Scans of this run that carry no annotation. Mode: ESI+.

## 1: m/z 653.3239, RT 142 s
{653.3228, 100%} {120.0817, 12%} {175.1173, 10%} {259.1078, 8%} {378.1757, 7%} {259.1390, 7%} {185.0931, 5%} {203.1040, 5%} {461.2002, 4%} {635.3048, 4%} {360.1809, 4%} {342.1777, 4%} {609.2976, 3%}

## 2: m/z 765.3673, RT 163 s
{765.3663, 100%} {110.0710, 22%} {337.1960, 19%} {365.1925, 17%} {651.8035, 16%} {436.2282, 14%} {652.3056, 12%} {209.1023, 11%} {181.1075, 8%} {408.2338, 7%} {175.1194, 7%} {488.2828, 7%} {745.3815, 6%} {715.8347, 6%}

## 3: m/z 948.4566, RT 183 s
{316.1129, 100%} {387.1501, 75%} {948.4584, 38%} {227.0657, 34%} {245.0766, 29%} {288.1186, 25%} {301.1496, 15%} {317.1154, 15%} {388.1531, 13%} {486.2200, 9%} {133.0617, 8%} {187.0713, 8%} {700.3328, 6%} {258.1076, 6%}

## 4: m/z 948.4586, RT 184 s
{316.1136, 100%} {387.1499, 71%} {227.0658, 34%} {245.0766, 30%} {948.4578, 24%} {288.1176, 21%} {388.1533, 17%} {301.1495, 15%} {317.1152, 14%} {486.2160, 10%} {187.0718, 9%} {133.0606, 8%} {129.1020, 6%} {217.0780, 5%}

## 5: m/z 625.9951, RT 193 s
{623.0294, 100%} {624.0302, 16%} {622.0258, 14%} {541.0074, 9%} {280.1389, 6%} {110.0711, 4%} {540.0030, 4%} {559.0137, 3%} {478.9877, 2%} {393.9738, 2%} {477.9882, 2%} {129.1035, 2%}

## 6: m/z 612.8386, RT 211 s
{120.0804, 100%} {165.1014, 43%} {276.1316, 25%} {129.1027, 23%} {136.0763, 16%} {538.2933, 15%} {259.1040, 15%} {299.1705, 14%} {201.1229, 11%} {86.0975, 10%} {439.2287, 10%} {186.0881, 9%} {121.0827, 9%} {239.1479, 9%}

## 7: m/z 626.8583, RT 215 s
{624.0318, 100%} {623.0245, 29%} {129.1011, 14%} {120.0808, 14%} {233.1637, 12%} {625.0348, 12%} {542.0058, 11%} {136.0748, 10%} {86.0974, 7%} {261.1595, 7%} {213.0885, 7%} {560.0233, 6%} {270.1440, 6%} {335.1890, 6%}

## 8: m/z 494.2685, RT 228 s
{494.2684, 100%} {491.2590, 19%} {491.7585, 12%} {385.0481, 5%}

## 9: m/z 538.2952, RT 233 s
{538.2952, 100%} {535.2894, 7%} {535.7886, 7%} {129.1041, 5%} {144.0765, 3%} {133.0869, 2%} {536.2916, 2%} {513.2678, 2%}

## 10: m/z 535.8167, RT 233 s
{133.0865, 100%} {129.1008, 77%} {84.0862, 54%} {177.1087, 54%}

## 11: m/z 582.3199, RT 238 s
{582.3209, 100%} {129.1025, 8%} {579.3132, 8%} {133.0837, 5%} {579.8112, 5%} {120.0817, 3%} {110.0713, 3%} {213.0858, 2%} {89.0598, 2%} {210.1252, 2%} {262.1180, 2%} {166.0926, 2%}

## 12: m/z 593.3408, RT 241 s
{343.1645, 100%} {344.1682, 22%} {466.2359, 12%} {129.1012, 12%} {591.3151, 10%} {467.2377, 6%} {120.0819, 5%} {345.1731, 4%} {110.0757, 3%} {70.0654, 3%}

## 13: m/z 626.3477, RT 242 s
{623.0300, 100%} {624.0322, 24%} {626.3472, 11%} {541.0038, 8%} {133.0856, 6%} {110.0713, 5%} {129.1026, 4%} {478.9891, 4%} {622.0265, 3%} {559.0143, 3%} {86.0974, 3%} {212.1022, 3%} {286.1396, 3%} {89.0599, 3%}

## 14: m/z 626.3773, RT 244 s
{623.0291, 100%} {624.0305, 25%} {541.0052, 12%} {559.0148, 5%} {622.0259, 4%} {129.1020, 4%} {478.9928, 3%} {86.0976, 2%} {476.9933, 2%} {477.9896, 2%} {542.0104, 2%}

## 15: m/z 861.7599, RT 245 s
{861.7588, 100%} {446.2596, 27%} {337.1961, 22%} {365.1925, 21%} {110.0713, 20%} {436.2297, 15%} {248.1600, 15%} {120.0797, 12%} {129.1012, 11%} {408.2329, 10%} {786.0480, 10%} {181.1047, 9%} {786.3816, 9%} {147.1124, 8%}

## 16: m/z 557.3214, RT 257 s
{133.0856, 100%} {89.0605, 65%} {177.1119, 54%} {144.0770, 42%} {102.0678, 38%} {124.0805, 33%} {146.0946, 27%} {166.0910, 27%} {555.3054, 22%} {221.1361, 21%} {80.0561, 19%} {555.6328, 18%} {437.2328, 17%} {349.1790, 13%}

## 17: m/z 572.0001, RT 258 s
{133.0863, 100%} {177.1120, 73%} {89.0606, 47%} {124.0819, 29%} {102.0672, 28%} {570.3107, 21%} {146.0930, 21%} {144.0750, 18%} {166.0892, 17%} {569.9777, 16%} {168.1077, 14%} {349.1807, 10%} {80.0547, 10%} {134.0902, 10%}

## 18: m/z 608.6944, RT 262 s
{133.0854, 100%} {89.0607, 56%} {102.0681, 44%} {177.1131, 40%} {124.0803, 29%} {155.0987, 21%} {146.0941, 18%} {80.0548, 14%} {144.0757, 12%} {134.0893, 9%} {131.0690, 9%} {73.0298, 9%} {221.1390, 8%} {129.1025, 7%}

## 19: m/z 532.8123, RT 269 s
{133.0850, 100%} {89.0602, 72%} {102.0676, 48%} {124.0800, 41%} {177.1104, 40%} {80.0547, 18%} {73.0293, 18%} {146.0946, 16%} {144.0775, 14%} {87.0427, 12%} {221.1356, 11%} {188.1022, 9%} {166.0894, 9%} {131.0662, 9%}

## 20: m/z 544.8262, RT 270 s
{133.0860, 100%} {89.0603, 71%} {102.0675, 53%} {124.0809, 41%} {177.1122, 41%} {80.0551, 27%} {146.0943, 20%} {73.0292, 19%} {144.0774, 16%} {87.0450, 14%} {166.0898, 12%} {168.1089, 9%} {155.0987, 9%} {221.1383, 8%}

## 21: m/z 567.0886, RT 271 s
{133.0857, 100%} {89.0603, 53%} {177.1120, 42%} {102.0683, 37%} {124.0804, 34%} {73.0300, 22%} {144.0771, 21%} {146.0945, 19%} {80.0557, 17%} {155.0986, 15%} {221.1367, 14%} {166.0903, 14%} {174.0705, 9%} {87.0459, 8%}

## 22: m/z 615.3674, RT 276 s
{133.0854, 100%} {177.1117, 49%} {89.0605, 41%} {124.0806, 36%} {144.0784, 25%} {166.0898, 23%} {146.0940, 20%} {102.0680, 18%} {80.0544, 17%} {221.1368, 16%} {188.1010, 10%} {131.0695, 9%} {155.0993, 9%} {134.0871, 8%}

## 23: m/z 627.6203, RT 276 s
{133.0853, 100%} {89.0606, 57%} {177.1125, 52%} {124.0806, 47%} {624.0303, 44%} {146.0925, 31%} {144.0773, 30%} {102.0683, 21%} {221.1370, 16%} {166.0897, 15%} {117.0894, 14%} {87.0454, 11%} {80.0538, 11%} {155.0984, 10%}

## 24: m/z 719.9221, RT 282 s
{133.0854, 100%} {89.0606, 51%} {177.1119, 42%} {124.0802, 40%} {102.0678, 35%} {146.0940, 26%} {144.0768, 14%} {155.0981, 14%} {80.0554, 14%} {221.1366, 13%} {166.0896, 12%} {87.0444, 10%} {131.0710, 8%} {115.0760, 7%}

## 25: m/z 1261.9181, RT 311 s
{326.1703, 100%} {794.4010, 95%} {907.4820, 84%} {1091.6040, 73%} {1020.5690, 66%} {314.1152, 62%} {454.2278, 59%} {741.3195, 58%} {204.1334, 50%} {631.3385, 44%} {1092.6082, 42%} {315.1274, 39%} {1021.5695, 39%} {908.4822, 37%}

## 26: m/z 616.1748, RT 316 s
{616.1742, 100%} {557.1613, 34%} {558.1644, 13%} {614.1793, 6%} {555.1656, 2%} {559.1649, 2%} {498.1474, 1%} {556.1677, 1%}

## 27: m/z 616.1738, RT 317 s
{616.1736, 100%} {557.1608, 37%} {558.1640, 14%} {614.1775, 7%} {559.1649, 3%} {555.1659, 2%} {498.1463, 2%} {556.1674, 1%}

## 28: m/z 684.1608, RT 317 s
{656.1663, 100%} {521.1385, 73%} {657.1651, 39%} {522.1364, 34%} {594.1660, 32%} {595.1702, 22%} {612.1706, 17%} {627.1587, 14%} {654.1644, 13%} {498.1458, 12%} {626.1556, 11%} {658.1696, 11%} {638.1548, 8%} {579.1474, 8%}

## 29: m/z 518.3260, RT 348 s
{184.0729, 100%} {518.3226, 19%} {104.1067, 17%} {124.9992, 8%} {500.3102, 7%} {185.0774, 5%} {335.2565, 4%} {86.0968, 3%} {146.9811, 2%} {258.1089, 2%}

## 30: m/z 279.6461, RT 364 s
{184.0720, 100%} {104.1069, 42%} {136.9310, 32%} {124.9990, 30%} {198.9687, 30%} {112.9906, 29%} {162.9470, 25%} {154.9417, 23%} {131.0017, 20%} {172.9508, 17%} {180.9563, 17%} {216.9770, 16%} {190.9619, 14%} {228.9769, 13%}

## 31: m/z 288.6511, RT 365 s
{184.0723, 100%} {124.9992, 51%} {154.9418, 50%} {136.9313, 44%} {198.9680, 42%} {172.9502, 36%} {180.9592, 29%} {104.1065, 28%} {240.0991, 22%} {256.0016, 21%} {228.9756, 20%} {162.9467, 18%} {210.9657, 18%} {216.9778, 17%}

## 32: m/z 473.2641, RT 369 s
{433.2308, 100%} {313.2731, 46%} {449.1975, 19%} {195.0026, 18%} {434.2300, 15%} {308.9458, 10%} {467.2035, 9%} {120.9668, 8%} {314.2749, 7%} {353.2675, 7%} {415.2199, 6%} {405.1593, 6%} {228.9773, 6%} {364.9692, 5%}

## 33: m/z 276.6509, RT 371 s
{184.0724, 100%} {104.1059, 51%} {112.9915, 43%} {198.9658, 29%} {216.9771, 25%} {136.9316, 24%} {180.9582, 22%} {154.9435, 21%} {256.0019, 15%} {214.9386, 15%} {162.9438, 14%} {131.0023, 14%} {210.9680, 13%} {124.9993, 12%}

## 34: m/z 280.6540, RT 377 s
{154.9415, 100%} {136.9313, 90%} {172.9519, 59%} {190.9619, 42%} {228.9764, 29%} {192.9577, 25%} {118.9208, 23%} {210.9681, 20%} {95.0862, 18%} {109.1020, 11%} {184.0735, 8%} {156.9416, 7%} {198.9665, 7%} {246.9882, 7%}

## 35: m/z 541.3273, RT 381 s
{485.2621, 100%} {104.1073, 46%} {339.2888, 23%} {146.9814, 17%} {486.2672, 17%} {504.3427, 14%} {541.3242, 11%} {184.0739, 9%} {475.2127, 9%} {86.0971, 6%} {511.7904, 5%} {505.3478, 4%} {340.2922, 4%} {240.0982, 4%}

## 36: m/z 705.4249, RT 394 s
{705.4175, 100%} {133.0859, 8%} {247.2027, 5%} {177.1127, 4%} {702.4120, 3%} {702.9159, 3%} {703.4055, 3%} {291.2306, 3%} {121.0637, 2%} {495.2495, 2%} {407.2050, 2%} {505.2316, 2%} {124.0809, 2%} {232.1285, 2%}

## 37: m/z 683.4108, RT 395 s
{683.4061, 100%} {133.0842, 9%} {680.3931, 5%} {188.1027, 4%}

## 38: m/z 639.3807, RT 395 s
{639.3801, 100%} {636.3660, 7%} {247.2020, 5%} {133.0883, 5%} {166.0892, 5%} {89.0629, 3%} {177.1129, 3%} {407.2006, 3%} {291.2333, 3%} {144.0742, 3%} {636.8808, 3%}

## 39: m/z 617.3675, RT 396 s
{540.0023, 100%} {617.3681, 85%} {477.9876, 42%} {558.0142, 36%} {475.9908, 20%} {393.9703, 20%} {455.9812, 18%} {415.9720, 14%} {413.9752, 11%} {457.9807, 9%} {133.0847, 9%} {614.3545, 8%} {331.9470, 8%} {333.9494, 6%}

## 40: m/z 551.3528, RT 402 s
{551.3530, 100%} {184.0727, 10%} {465.2477, 2%} {367.3212, 1%} {463.2127, 1%} {171.0618, 1%} {242.9928, 1%} {185.0758, 1%} {481.2240, 1%}

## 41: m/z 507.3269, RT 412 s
{507.3258, 100%} {240.9539, 23%} {258.9682, 20%} {202.9410, 13%} {355.1912, 13%} {449.1834, 7%} {487.1927, 6%} {339.2896, 6%} {488.1934, 5%} {431.1575, 5%} {505.2074, 5%} {337.1764, 5%} {104.1091, 5%}

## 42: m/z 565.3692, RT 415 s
{565.3690, 100%} {355.2136, 5%} {495.2480, 4%}

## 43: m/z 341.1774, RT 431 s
{341.1771, 100%} {241.0753, 7%} {184.0386, 5%} {201.0463, 5%} {211.0574, 4%} {251.1015, 4%} {128.9826, 3%} {189.0384, 3%} {269.1038, 3%} {157.0157, 3%} {167.0362, 2%} {110.9758, 2%} {151.0061, 2%}

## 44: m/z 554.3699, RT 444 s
{554.3696, 100%} {497.2590, 30%} {498.2692, 7%} {244.9510, 5%} {551.8782, 5%}

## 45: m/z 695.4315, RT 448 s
{367.1928, 100%} {343.1937, 30%} {368.1948, 23%} {361.2040, 11%} {693.4144, 8%} {344.2017, 5%} {339.2200, 3%} {369.1953, 3%} {376.2779, 3%} {376.7743, 3%} {357.2271, 2%} {373.2085, 2%}

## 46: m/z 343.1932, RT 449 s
{343.1933, 100%} {211.0616, 6%} {201.0424, 5%} {169.0157, 3%} {229.0728, 3%} {71.9541, 2%} {281.1026, 2%} {193.0552, 2%} {155.0354, 2%} {153.0225, 2%} {107.0852, 2%} {202.0497, 2%} {223.0629, 2%} {128.9870, 2%}

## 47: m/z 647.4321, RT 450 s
{343.1932, 100%} {361.2036, 39%} {344.1968, 22%} {362.2076, 9%} {345.1979, 3%} {349.2113, 2%}

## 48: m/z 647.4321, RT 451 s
{343.1930, 100%} {361.2034, 46%} {344.1958, 23%} {362.2087, 9%} {349.2085, 8%} {345.1946, 3%} {367.1915, 3%} {645.4153, 3%} {365.1900, 3%} {327.2139, 2%} {363.2095, 2%}

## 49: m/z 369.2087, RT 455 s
{369.2097, 100%} {146.9970, 4%} {110.9755, 4%} {269.1068, 4%} {251.0966, 4%} {213.0797, 2%} {230.0792, 2%} {217.0757, 2%}

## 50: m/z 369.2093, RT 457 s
{369.2086, 100%} {128.9853, 11%} {110.9763, 7%} {269.1034, 6%} {279.1267, 4%} {257.1052, 4%} {211.0679, 3%}

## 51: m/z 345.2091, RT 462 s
{345.2096, 100%} {110.9757, 5%} {146.9965, 4%} {283.1200, 4%} {231.0851, 3%}

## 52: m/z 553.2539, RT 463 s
{553.2524, 100%} {331.2145, 20%} {313.2040, 12%} {419.1801, 7%} {301.2097, 6%} {332.2166, 6%} {550.6244, 4%} {295.1919, 4%} {349.2173, 2%} {420.1810, 2%} {314.2083, 2%} {551.6348, 2%} {345.2166, 1%} {257.2467, 1%}

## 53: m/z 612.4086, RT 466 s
{612.4105, 100%} {505.3415, 5%}

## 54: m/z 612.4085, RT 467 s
{612.4105, 100%} {117.0914, 4%} {563.3745, 4%} {609.4045, 3%} {313.2010, 2%} {505.3301, 2%} {389.2446, 2%} {609.9081, 2%}

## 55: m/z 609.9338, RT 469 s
{505.3402, 100%} {389.2476, 90%} {309.1175, 68%}

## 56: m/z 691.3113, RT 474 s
{691.3105, 100%} {371.2262, 4%}

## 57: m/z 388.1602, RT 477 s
{147.1172, 100%} {347.5819, 17%} {327.5673, 16%} {328.5685, 11%} {148.1194, 10%} {143.5867, 9%} {83.0552, 7%}

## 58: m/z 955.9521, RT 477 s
{637.3025, 100%} {581.2399, 58%} {638.3052, 34%} {582.2435, 17%} {639.3086, 8%} {525.1777, 7%} {393.0854, 5%} {583.2479, 4%} {526.1800, 3%} {337.0231, 2%}

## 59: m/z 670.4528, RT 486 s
{670.4526, 100%} {505.3325, 6%} {667.0769, 4%} {621.4167, 4%}

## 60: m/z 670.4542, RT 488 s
{670.4520, 100%} {447.2905, 4%} {505.3329, 4%} {389.2478, 3%} {621.4200, 2%} {175.1319, 2%} {622.4354, 2%} {448.2943, 1%} {563.3805, 1%} {506.3298, 1%} {157.1033, 1%} {564.3802, 1%}

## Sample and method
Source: Homo sapiens
Mass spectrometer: impact
Study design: Metabolomics of intestinal biopsies from people with inflammatory bowel disease (IBD), sampled at several time points. Runs include blanks, solvent tests, standard mixes and a pooled QC alongside the biopsy samples.
Clinical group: inflammatory bowel disease
Material: intestinal biopsy
MassIVE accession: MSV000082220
